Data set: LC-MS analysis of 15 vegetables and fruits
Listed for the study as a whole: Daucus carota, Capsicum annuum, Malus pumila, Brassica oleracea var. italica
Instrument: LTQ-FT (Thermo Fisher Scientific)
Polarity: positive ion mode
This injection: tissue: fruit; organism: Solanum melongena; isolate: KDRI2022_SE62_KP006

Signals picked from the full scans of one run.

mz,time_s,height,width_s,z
515.108,1434,1.7e4,12,-
436.341,1440,1.7e4,94,-
499.254,1443,1.2e5,18,1
250.131,1443,9.4e4,15,-
441.207,1443,2.7e4,15,-
258.144,1448,2.6e4,19,-
241.154,1448,2.2e4,48,-
491.185,1452,7.3e4,17,-
318.165,1452,4.3e4,21,-
348.069,1452,3.4e4,24,-
294.154,1456,5.0e4,32,-
450.160,1456,2.4e4,20,-
474.290,1456,1.2e4,66,-
524.194,1456,1.2e4,20,-
369.128,1461,8.5e4,19,-
363.154,1461,8.0e4,16,-
223.107,1461,4.3e4,19,-
165.054,1461,2.4e4,16,-
371.144,1465,9.5e4,20,1
413.155,1465,5.4e4,15,-
475.225,1465,1.4e4,15,-
376.170,1471,3.1e4,20,-
319.149,1471,1.3e4,24,-
249.123,1476,6.2e4,13,-
132.102,1480,6.7e4,23,-
677.017,1480,5.0e4,61,-
173.128,1480,3.5e4,23,-
612.644,1480,3.4e4,62,-
750.202,1480,3.4e4,36,-
748.640,1480,2.8e4,54,-
964.817,1480,2.4e4,49,-
425.248,1480,2.2e4,27,-
418.315,1480,1.7e4,23,-
346.089,1484,5.3e4,79,1
307.185,1484,4.0e4,18,-
522.378,1484,2.9e4,27,-
959.683,1484,1.7e4,36,-
380.299,1484,1.5e4,27,-
312.166,1484,1.4e4,18,-
327.154,1489,8.8e4,23,-
308.133,1489,4.8e4,34,-
431.237,1489,3.0e4,19,-
383.143,1489,1.2e4,40,-
306.100,1494,2.0e4,21,-
389.202,1499,4.9e4,44,-
964.829,1504,1.2e4,78,-
308.196,1510,5.9e4,42,1
353.191,1516,2.8e4,41,-
481.105,1522,1.4e5,35,1
446.151,1522,4.3e4,15,-
497.238,1527,5.7e4,12,-
249.123,1527,5.2e4,24,-
591.222,1527,2.5e4,17,-
567.190,1530,1.2e5,12,-
190.071,1539,7.0e4,21,-
405.197,1539,2.7e4,30,-
476.123,1539,2.6e4,23,-
228.026,1539,1.4e4,20,-
235.129,1539,1.1e4,25,-
475.155,1543,9.5e4,18,-
234.097,1543,3.0e4,30,-
261.107,1543,1.2e4,18,-
383.144,1547,5.2e4,14,-
308.134,1547,4.9e4,23,-
290.123,1547,2.1e4,23,-
475.227,1547,1.5e4,18,1
308.196,1552,1.0e5,19,-
294.154,1552,3.7e4,19,-
529.180,1557,6.6e4,73,1
343.197,1557,2.0e4,16,-
516.228,1562,1.5e4,33,-
488.237,1567,3.5e4,16,-
445.240,1567,1.8e4,27,-
605.234,1567,1.3e4,35,-
342.140,1572,1.4e5,32,1
234.097,1583,4.2e4,22,-
750.201,1583,1.8e4,21,-
747.319,1588,2.4e4,38,1
425.162,1588,1.9e4,67,2
493.238,1594,4.4e4,27,-
405.197,1594,4.1e4,26,-
518.234,1594,1.9e4,47,-
516.228,1599,1.6e4,32,-
298.149,1599,1.2e4,16,-
529.180,1604,1.2e5,22,-
415.218,1604,3.3e4,26,-
474.255,1604,3.2e4,26,-
621.228,1604,3.0e4,62,-
476.120,1604,2.1e4,17,-
866.325,1604,2.0e4,40,2
447.207,1610,6.2e4,21,-
479.129,1610,1.4e4,26,-
605.232,1620,3.2e4,30,1
223.144,1620,1.3e4,24,-
253.154,1625,1.4e5,24,1
288.191,1625,5.6e4,24,-
302.170,1625,2.8e4,19,-
389.202,1625,2.1e4,24,-
391.283,1625,1.9e4,280,-
540.338,1625,1.8e4,14,-
529.181,1629,1.3e5,19,1
281.113,1629,1.4e4,40,-
550.262,1634,2.9e4,19,-
810.246,1634,2.5e4,30,1
493.238,1639,1.0e5,21,-
298.114,1639,5.2e4,21,-
413.191,1639,1.5e4,21,-
501.921,1639,1.3e4,31,-
416.212,1639,1.2e4,55,-
415.218,1644,3.6e4,26,-
447.207,1650,8.6e4,21,1
217.154,1650,1.9e4,21,-
568.137,1655,1.1e5,36,1
631.196,1655,8.6e4,26,1
302.170,1655,4.9e4,26,-
621.228,1655,4.0e4,26,1
288.191,1660,1.2e5,20,-
498.244,1660,8.2e4,20,-
405.197,1660,3.4e4,26,-
496.228,1660,3.2e4,20,-
249.206,1660,1.7e4,246,-
395.131,1660,1.2e4,37,-
250.131,1665,1.1e5,22,-
499.252,1665,5.0e4,22,-
986.337,1665,2.1e4,26,-
247.128,1665,2.0e4,19,-
570.266,1665,1.4e4,26,-
572.280,1670,6.5e4,21,1
322.149,1670,2.2e4,85,-
367.207,1670,1.7e4,85,-
574.296,1674,5.8e4,16,-
810.242,1674,3.1e4,26,-
223.144,1674,2.2e4,21,-
791.223,1681,5.4e4,41,1
374.107,1681,4.1e4,21,-
287.221,1681,1.3e4,242,-
829.177,1681,1.2e4,21,-
331.197,1686,2.8e4,18,-
545.265,1686,2.4e4,20,-
569.139,1686,2.3e4,17,-
390.186,1686,1.9e4,18,-
660.276,1686,1.3e4,29,-
631.197,1691,7.3e4,20,-
504.264,1691,4.4e4,20,-
245.065,1691,3.4e4,20,-
486.254,1691,2.3e4,19,-
360.105,1691,2.1e4,28,-
964.821,1691,1.3e4,102,-
355.101,1696,4.4e4,55,1
529.181,1696,3.5e4,25,-
538.190,1696,1.9e4,47,-
390.139,1696,1.4e4,32,-
956.303,1696,1.2e4,45,-
355.185,1701,1.8e4,42,-
881.252,1701,1.4e4,55,-
386.143,1706,3.2e4,23,-
572.280,1710,5.5e4,19,-
440.238,1710,3.5e4,19,-
664.171,1710,1.8e4,32,-
425.161,1710,1.4e4,32,-
570.265,1714,7.4e4,23,-
473.274,1714,3.7e4,14,-
627.156,1714,3.1e4,45,1
486.251,1719,2.2e4,14,-
359.229,1723,3.4e4,18,-
415.218,1723,2.7e4,18,-
536.257,1723,1.9e4,14,-
601.201,1728,6.0e4,22,-
502.160,1728,3.3e4,22,-
360.104,1728,1.8e4,18,-
487.227,1732,9.8e4,17,-
328.138,1732,9.1e4,35,1
386.144,1732,5.7e4,17,-
358.089,1732,3.9e4,37,-
365.191,1736,1.1e4,54,-
335.109,1740,2.6e4,31,-
750.204,1749,1.4e5,32,-
747.084,1749,1.2e5,28,-
748.639,1753,1.3e5,19,-
964.822,1753,1.2e5,28,-
959.675,1753,9.2e4,24,-
714.235,1753,7.2e4,15,-
556.363,1753,7.0e4,37,-
611.604,1753,5.5e4,33,-
615.285,1753,5.3e4,28,-
611.951,1753,5.2e4,20,-
676.600,1753,4.5e4,28,-
671.957,1756,1.2e5,24,-
615.796,1756,6.9e4,28,-
967.415,1756,6.6e4,28,-
846.062,1756,5.9e4,32,-
670.705,1756,5.2e4,28,-
414.282,1756,3.1e4,37,-
490.133,1760,1.0e5,16,-
956.295,1760,9.1e4,36,-
335.109,1769,7.7e4,27,-
615.297,1769,4.8e4,22,-
529.299,1769,4.6e4,12,-
319.137,1769,3.9e4,12,-
956.306,1769,3.3e4,47,-
